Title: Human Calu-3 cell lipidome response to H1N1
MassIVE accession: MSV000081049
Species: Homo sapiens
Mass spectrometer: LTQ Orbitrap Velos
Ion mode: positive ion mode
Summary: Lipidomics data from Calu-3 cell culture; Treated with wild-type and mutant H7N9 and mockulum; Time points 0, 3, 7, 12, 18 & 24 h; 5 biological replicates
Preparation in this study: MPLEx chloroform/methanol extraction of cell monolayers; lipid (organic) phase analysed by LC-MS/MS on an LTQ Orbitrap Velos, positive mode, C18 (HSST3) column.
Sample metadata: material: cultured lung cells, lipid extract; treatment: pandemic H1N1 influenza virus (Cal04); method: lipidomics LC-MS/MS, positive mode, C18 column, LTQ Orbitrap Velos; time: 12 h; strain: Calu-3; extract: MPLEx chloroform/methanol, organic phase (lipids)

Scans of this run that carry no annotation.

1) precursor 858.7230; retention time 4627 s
+++ > 40 % at m/z 183.9956.
++ 10–40 % at m/z 841.6230, 185.0540.
+ ≤ 10 % at m/z 840.4098, 186.1130.

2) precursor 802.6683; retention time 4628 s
+++ > 40 % at m/z 183.9641.
+ ≤ 10 % at m/z 784.7600.

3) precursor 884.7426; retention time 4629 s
+++ > 40 % at m/z 184.0119.
++ 10–40 % at m/z 866.9579.
+ ≤ 10 % at m/z 866.1775, 185.0617, 772.9736, 875.1437, 867.9156, 824.7068, 823.8242, 506.5495.

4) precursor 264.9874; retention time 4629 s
+++ > 40 % at m/z 222.9764, 223.9780, 264.9869.
++ 10–40 % at m/z 224.9786.
+ ≤ 10 % at m/z 221.9924.

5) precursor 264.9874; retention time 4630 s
+++ > 40 % at m/z 247.2469.
++ 10–40 % at m/z 219.1421, 205.1816, 223.1700, 206.9933.
+ ≤ 10 % at m/z 236.0417, 181.0807, 221.2206, 237.1456, 228.1952, 248.2246, 167.1425, 149.1336, 153.1586, 177.1740, 151.0908, 137.1816, 209.0151.

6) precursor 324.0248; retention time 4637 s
+++ > 40 % at m/z 263.9068, 265.0255.
++ 10–40 % at m/z 306.1931.
+ ≤ 10 % at m/z 305.2776, 282.1383.

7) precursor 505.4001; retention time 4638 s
+++ > 40 % at m/z 487.4302, 488.3186.
++ 10–40 % at m/z 496.8789, 445.1067, 447.1541.
+ ≤ 10 % at m/z 469.4001, 489.0971, 477.4263, 446.0912, 428.0807, 435.1270, 461.3567, 497.6996, 293.0447, 470.2600.

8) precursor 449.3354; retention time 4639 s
+++ > 40 % at m/z 431.3492.
++ 10–40 % at m/z 291.1489, 389.2287, 290.1431, 432.3110, 393.1452, 391.3950, 289.1222, 308.1207, 440.4145.
+ ≤ 10 % at m/z 390.4483, 142.1892, 373.2096, 433.1508, 388.3745, 403.3762, 325.2706, 309.2632.

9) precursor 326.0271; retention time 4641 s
+++ > 40 % at m/z 266.9891, 266.0054.
++ 10–40 % at m/z 224.9786.
+ ≤ 10 % at m/z 223.9780.

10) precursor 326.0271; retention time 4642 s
+++ > 40 % at m/z 265.9621, 266.9444.
++ 10–40 % at m/z 308.2341.
+ ≤ 10 % at m/z 307.1895, 264.9449, 309.1765, 233.1282.

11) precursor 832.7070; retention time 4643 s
+++ > 40 % at m/z 183.9462.
++ 10–40 % at m/z 185.0121, 186.0458.
+ ≤ 10 % at m/z 355.0936, 814.8022, 691.7838, 816.0143.

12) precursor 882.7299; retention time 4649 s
+++ > 40 % at m/z 183.9979.
+ ≤ 10 % at m/z 822.5750, 864.9236, 823.7563, 616.7169.

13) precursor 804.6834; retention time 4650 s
+++ > 40 % at m/z 183.9898.
+ ≤ 10 % at m/z 786.4752.

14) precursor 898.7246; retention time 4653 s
+++ > 40 % at m/z 881.7214, 183.9509.
++ 10–40 % at m/z 599.5707, 601.5670, 880.4146, 577.5244.
+ ≤ 10 % at m/z 862.9484, 863.6982, 600.5779, 603.6013, 889.3705, 835.7378, 520.3317, 625.4614, 634.4719, 464.3964, 869.0172, 865.0336.

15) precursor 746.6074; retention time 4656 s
+++ > 40 % at m/z 184.0181.
++ 10–40 % at m/z 605.6330, 547.4557.
+ ≤ 10 % at m/z 729.0145, 703.6218, 729.7158.

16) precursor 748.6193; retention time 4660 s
+++ > 40 % at m/z 184.0089.
++ 10–40 % at m/z 730.6084, 364.2056.
+ ≤ 10 % at m/z 731.6193, 185.0356, 607.6920, 385.3220.

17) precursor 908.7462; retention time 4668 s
+++ > 40 % at m/z 849.6946, 184.0660, 890.6788, 607.6016.
++ 10–40 % at m/z 891.6965, 848.9091, 430.1953, 431.1632, 429.1254, 796.8300, 725.7118, 826.7605, 877.0161, 311.2785, 283.3415, 785.6558, 626.5916, 604.6166.

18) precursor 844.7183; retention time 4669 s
+++ > 40 % at m/z 184.0125.
++ 10–40 % at m/z 826.8223, 785.7103.
+ ≤ 10 % at m/z 827.7966, 784.4324.

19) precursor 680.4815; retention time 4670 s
+++ > 40 % at m/z 624.4789, 663.4677, 662.7391, 620.4268, 661.9975.
++ 10–40 % at m/z 648.4443, 671.1931, 325.3575, 309.2411, 661.1168, 568.5543, 544.6761, 453.3315, 292.2764, 623.3731, 548.3577, 483.3726, 649.4577.

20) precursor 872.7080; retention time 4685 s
+++ > 40 % at m/z 183.9824.
++ 10–40 % at m/z 855.8202, 854.7460.
+ ≤ 10 % at m/z 687.5817, 575.5782, 492.4067, 813.5903, 573.5932, 601.7046, 830.0339, 185.0610, 464.4033, 627.5848.

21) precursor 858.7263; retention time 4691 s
+++ > 40 % at m/z 184.0146.
++ 10–40 % at m/z 185.0137.
+ ≤ 10 % at m/z 841.5996, 840.4900, 186.0082.

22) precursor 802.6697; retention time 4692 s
+++ > 40 % at m/z 183.9589.
+ ≤ 10 % at m/z 784.8403.

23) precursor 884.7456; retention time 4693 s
+++ > 40 % at m/z 183.9969.
+ ≤ 10 % at m/z 866.7252, 824.8872, 185.1161.

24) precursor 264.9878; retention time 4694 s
+++ > 40 % at m/z 222.9762, 223.9778, 264.9867.
++ 10–40 % at m/z 224.9784.
+ ≤ 10 % at m/z 221.9922.

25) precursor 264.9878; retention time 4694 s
+++ > 40 % at m/z 247.1995.
++ 10–40 % at m/z 205.0826, 237.2414, 205.9408, 219.2457, 181.0794, 246.1857.
+ ≤ 10 % at m/z 207.0440, 223.0691, 229.1607, 137.1702, 221.1678, 163.1862, 248.1729, 151.1397, 209.2207, 222.2480, 149.0618.

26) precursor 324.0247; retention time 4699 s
+++ > 40 % at m/z 263.9446, 264.9362.
++ 10–40 % at m/z 306.1631, 305.2202.

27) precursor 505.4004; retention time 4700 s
+++ > 40 % at m/z 487.4195, 488.3701.
++ 10–40 % at m/z 497.0279, 445.2942, 469.4991, 447.3855, 496.2396, 446.2861, 459.3661.
+ ≤ 10 % at m/z 379.2709, 470.3654, 417.2427, 473.4146, 477.5231, 443.4639, 431.7235, 169.1531, 463.3473.

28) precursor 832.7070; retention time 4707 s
+++ > 40 % at m/z 184.0059.
++ 10–40 % at m/z 185.0894.
+ ≤ 10 % at m/z 185.9621, 772.3593, 814.6763, 815.5726, 789.7209.

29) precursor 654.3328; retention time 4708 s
+++ > 40 % at m/z 635.9168, 636.6549, 374.1901, 594.3191.
++ 10–40 % at m/z 623.8953, 596.4944, 311.3639, 325.2643, 603.9313, 553.1598, 580.4371, 298.2827, 626.5035, 320.3220, 610.0290, 367.4153, 633.0655, 637.5024.

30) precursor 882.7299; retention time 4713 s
+++ > 40 % at m/z 184.0129.
++ 10–40 % at m/z 600.5321, 599.6251, 823.8280, 626.5194, 625.5734.
+ ≤ 10 % at m/z 864.3723, 616.7017, 822.7679, 614.6293, 578.6117.

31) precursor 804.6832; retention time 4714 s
+++ > 40 % at m/z 183.9783.
++ 10–40 % at m/z 786.6012, 745.5593.
+ ≤ 10 % at m/z 185.1230, 591.4236, 787.5577, 482.5237, 747.2872, 566.7103.

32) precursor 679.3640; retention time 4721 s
+++ > 40 % at m/z 623.5014.
++ 10–40 % at m/z 660.7003, 661.4244, 567.4539, 662.7754, 655.2451, 647.1769, 578.4431, 169.9971, 309.0004, 502.5651, 443.1738.
+ ≤ 10 % at m/z 581.2484, 649.1478, 427.2236, 570.3553, 481.5817, 184.0438.

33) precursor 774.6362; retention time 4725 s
+++ > 40 % at m/z 184.0028.
++ 10–40 % at m/z 731.5345.
+ ≤ 10 % at m/z 757.6885, 756.6194.

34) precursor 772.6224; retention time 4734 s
+++ > 40 % at m/z 184.0360.
++ 10–40 % at m/z 754.7954.
+ ≤ 10 % at m/z 631.5636, 755.7352, 729.6313, 504.4019, 712.8334.

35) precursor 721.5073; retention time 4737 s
+++ > 40 % at m/z 184.0676.
++ 10–40 % at m/z 703.6034, 702.8441, 595.3650.
+ ≤ 10 % at m/z 661.5261, 712.0734, 185.0097, 660.8982, 704.4437, 594.5085, 685.5543, 574.9347, 295.1786, 558.7910, 663.1948, 677.2484.

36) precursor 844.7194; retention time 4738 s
+++ > 40 % at m/z 183.9827.
++ 10–40 % at m/z 826.9429, 785.5472.
+ ≤ 10 % at m/z 659.6685, 464.3810, 786.7655, 825.0900, 835.8152.

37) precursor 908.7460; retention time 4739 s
+++ > 40 % at m/z 849.7880, 184.0766.
++ 10–40 % at m/z 848.7806, 891.5396, 607.6619, 890.4492, 625.2605, 626.6924, 627.5616.
+ ≤ 10 % at m/z 635.6843, 431.1414, 878.5839, 429.0755, 725.7063, 881.3635, 551.6990, 861.2692, 850.9901.

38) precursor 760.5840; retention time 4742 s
+++ > 40 % at m/z 183.9769.
++ 10–40 % at m/z 743.4641.
+ ≤ 10 % at m/z 742.7015, 547.4460, 619.6554.

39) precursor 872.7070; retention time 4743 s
+++ > 40 % at m/z 183.9927.
++ 10–40 % at m/z 855.7963, 813.6412.
+ ≤ 10 % at m/z 575.6708, 599.5541, 854.8086, 812.5815, 687.8102, 829.0844, 664.6287, 731.6438, 845.0067.

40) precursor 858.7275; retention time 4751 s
+++ > 40 % at m/z 183.9969.
++ 10–40 % at m/z 185.0347.
+ ≤ 10 % at m/z 185.9825, 841.5630.

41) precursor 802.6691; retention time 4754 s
+++ > 40 % at m/z 183.9979.
+ ≤ 10 % at m/z 784.7506.

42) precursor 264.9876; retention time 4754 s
+++ > 40 % at m/z 222.9763, 264.9868, 223.9779.
++ 10–40 % at m/z 224.9785.
+ ≤ 10 % at m/z 221.9924.

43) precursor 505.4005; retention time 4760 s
+++ > 40 % at m/z 487.4387.
++ 10–40 % at m/z 488.4402, 496.8037, 445.2604, 447.2852, 469.3751.
+ ≤ 10 % at m/z 446.3303, 478.2670, 475.2906, 463.3322, 365.2862.

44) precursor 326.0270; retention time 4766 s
+++ > 40 % at m/z 266.9890, 266.0053.
++ 10–40 % at m/z 224.9785.
+ ≤ 10 % at m/z 223.9779.

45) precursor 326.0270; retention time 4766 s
+++ > 40 % at m/z 265.9877.
++ 10–40 % at m/z 266.9746.
+ ≤ 10 % at m/z 308.2169, 265.0138.

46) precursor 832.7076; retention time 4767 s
+++ > 40 % at m/z 183.9824.
++ 10–40 % at m/z 185.0418.
+ ≤ 10 % at m/z 814.5719, 773.5256, 186.0805, 355.0909.

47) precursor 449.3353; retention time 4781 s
+++ > 40 % at m/z 431.2876.
++ 10–40 % at m/z 391.1754, 389.1424, 291.2434, 432.3831, 290.2758.
+ ≤ 10 % at m/z 390.2552, 406.0991, 309.1688, 433.3549, 123.1126, 403.2792, 361.3639, 404.9136, 179.1378, 379.3196, 321.1461, 413.6791.

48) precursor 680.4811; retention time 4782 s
+++ > 40 % at m/z 663.4858, 662.3280, 624.4547, 671.4419.
++ 10–40 % at m/z 620.2831, 576.0366, 616.1307, 622.1436, 648.6187, 618.7010, 638.2281, 497.4218, 567.5469, 177.1146, 498.5200, 555.4804, 678.2606, 634.3621.

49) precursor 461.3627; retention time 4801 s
+++ > 40 % at m/z 443.3853, 444.3240, 289.2101.
++ 10–40 % at m/z 401.1736, 452.6593, 141.1384, 303.2360, 307.1954, 155.1616, 402.1880, 442.5041, 425.2888, 419.4064, 459.3538.
+ ≤ 10 % at m/z 321.2236, 403.3593, 445.3818, 405.2760.

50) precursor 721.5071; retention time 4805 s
+++ > 40 % at m/z 183.9809, 703.2804.
++ 10–40 % at m/z 661.2902, 595.4800, 663.0934, 704.3418, 538.5728, 547.4015, 283.2159, 663.7102.
+ ≤ 10 % at m/z 185.0879, 677.0436, 534.6603, 639.4342, 644.3639, 685.6227, 683.8367, 711.8087.

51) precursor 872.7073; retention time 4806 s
+++ > 40 % at m/z 184.0158.
++ 10–40 % at m/z 855.7460, 855.1095, 687.6927, 813.6768.
+ ≤ 10 % at m/z 492.4618, 854.2479, 575.6511, 573.5897, 185.1045, 812.6660, 464.3020, 599.6034, 802.9867.

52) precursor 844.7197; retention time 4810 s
+++ > 40 % at m/z 184.0037.
++ 10–40 % at m/z 785.5880, 659.7166, 784.6449.
+ ≤ 10 % at m/z 826.9178, 826.2189, 827.6414, 803.2551, 787.1616.

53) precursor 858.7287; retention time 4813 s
+++ > 40 % at m/z 183.9924.
+ ≤ 10 % at m/z 185.0310.

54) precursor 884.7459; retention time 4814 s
+++ > 40 % at m/z 184.0168.
+ ≤ 10 % at m/z 866.9762, 824.8447, 867.8660, 866.0164.

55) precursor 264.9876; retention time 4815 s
+++ > 40 % at m/z 222.9766, 264.9871, 223.9781.
++ 10–40 % at m/z 224.9788.
+ ≤ 10 % at m/z 221.9927.

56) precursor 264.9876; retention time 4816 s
+++ > 40 % at m/z 247.2550.
++ 10–40 % at m/z 223.1370, 205.0381, 207.0374, 167.1155, 248.3142.
+ ≤ 10 % at m/z 181.1061, 175.0850, 206.1048, 177.2202, 229.2872, 111.1138, 220.1252, 163.0483, 209.1919, 183.1306, 192.2020, 224.0436.

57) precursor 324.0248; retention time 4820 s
+++ > 40 % at m/z 263.9888, 264.9363.
++ 10–40 % at m/z 306.1100, 305.1679.
+ ≤ 10 % at m/z 307.1816.

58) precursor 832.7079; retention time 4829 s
+++ > 40 % at m/z 184.0052.
++ 10–40 % at m/z 184.9915, 186.0098.
+ ≤ 10 % at m/z 815.5898, 814.5325, 773.5839.

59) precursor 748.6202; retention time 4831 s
+++ > 40 % at m/z 184.0271.
++ 10–40 % at m/z 731.2172.
+ ≤ 10 % at m/z 364.4409, 185.0089, 730.3239, 563.7648.

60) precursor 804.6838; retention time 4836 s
+++ > 40 % at m/z 183.9505.
+ ≤ 10 % at m/z 786.8053.

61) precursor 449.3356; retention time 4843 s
+++ > 40 % at m/z 431.3098, 389.2202.
++ 10–40 % at m/z 432.2410, 391.1300, 291.1223, 290.1554, 142.1364, 403.3119, 407.3003, 413.3342, 349.2306, 141.1493, 440.2765, 361.3599, 309.2496.
+ ≤ 10 % at m/z 405.3173, 418.0443, 390.2244.

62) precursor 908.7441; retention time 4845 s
+++ > 40 % at m/z 849.7313.
++ 10–40 % at m/z 848.7339, 183.9756, 626.6903, 625.6572.
+ ≤ 10 % at m/z 627.6827, 607.6584, 850.5968, 890.8141, 823.7125, 891.5153, 725.7981, 635.7609.

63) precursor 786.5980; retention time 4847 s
+++ > 40 % at m/z 183.9506.
++ 10–40 % at m/z 768.5890.
+ ≤ 10 % at m/z 769.5986, 726.8219, 777.2507.

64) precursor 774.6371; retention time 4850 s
+++ > 40 % at m/z 183.9972.
++ 10–40 % at m/z 731.6462.
+ ≤ 10 % at m/z 756.6678.

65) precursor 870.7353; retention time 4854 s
+++ > 40 % at m/z 183.9598.
++ 10–40 % at m/z 852.7322, 811.7970.
+ ≤ 10 % at m/z 853.7809, 810.8088, 812.9047, 464.3750, 758.9866, 861.1204, 563.6565, 747.7778, 687.7782, 575.4051, 490.5150, 492.4953, 685.8135.

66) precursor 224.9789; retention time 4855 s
+++ > 40 % at m/z 207.2162, 165.1079, 179.1315, 182.1662.
++ 10–40 % at m/z 150.0793, 181.0775, 147.0892.
+ ≤ 10 % at m/z 140.0970, 161.1966.

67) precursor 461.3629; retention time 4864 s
+++ > 40 % at m/z 443.2830, 444.2699.
++ 10–40 % at m/z 401.1399, 289.1372, 452.3062, 141.1069, 403.1763, 303.2130, 307.1531, 419.3075, 418.1093.
+ ≤ 10 % at m/z 445.3226, 405.0527, 321.2947, 329.1748, 177.9365, 453.3768, 459.2251.

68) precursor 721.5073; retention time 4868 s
+++ > 40 % at m/z 184.0731, 703.6355.
++ 10–40 % at m/z 661.5125, 704.5677, 711.9503, 702.4868, 594.4392, 663.4358, 465.4102.
+ ≤ 10 % at m/z 713.1995, 689.5405, 597.5964, 437.4858, 490.8460, 467.3403, 580.6281, 636.0999, 609.2845.

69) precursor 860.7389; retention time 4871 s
+++ > 40 % at m/z 184.0091.
++ 10–40 % at m/z 185.0547, 843.6241, 842.5107.
+ ≤ 10 % at m/z 817.5664, 186.0491, 800.7118, 801.6821, 802.4327, 561.6229, 563.7186.

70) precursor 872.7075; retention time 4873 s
+++ > 40 % at m/z 184.0133.
++ 10–40 % at m/z 855.7706, 687.6864, 813.6947, 492.5271, 855.1112, 575.4806, 854.3162, 573.6181.
+ ≤ 10 % at m/z 590.7672, 829.6566, 846.0132, 812.6447, 464.4593, 601.7261, 613.4102, 851.5858, 814.7671.

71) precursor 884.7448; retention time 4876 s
+++ > 40 % at m/z 183.9502.
+ ≤ 10 % at m/z 867.5443, 866.7285.

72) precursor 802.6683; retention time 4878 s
+++ > 40 % at m/z 183.9630.
+ ≤ 10 % at m/z 784.6414.

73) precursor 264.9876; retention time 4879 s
+++ > 40 % at m/z 222.9764, 264.9868, 223.9779.
++ 10–40 % at m/z 224.9786.
+ ≤ 10 % at m/z 221.9923.

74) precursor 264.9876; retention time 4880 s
+++ > 40 % at m/z 247.2304.
++ 10–40 % at m/z 219.1370, 229.2225, 246.2054, 207.1476, 237.2065, 223.1807.
+ ≤ 10 % at m/z 204.9796, 181.0559, 97.1155, 122.9276, 155.1696, 248.1670, 218.1685, 221.1371, 137.1307, 177.2184, 178.0321.
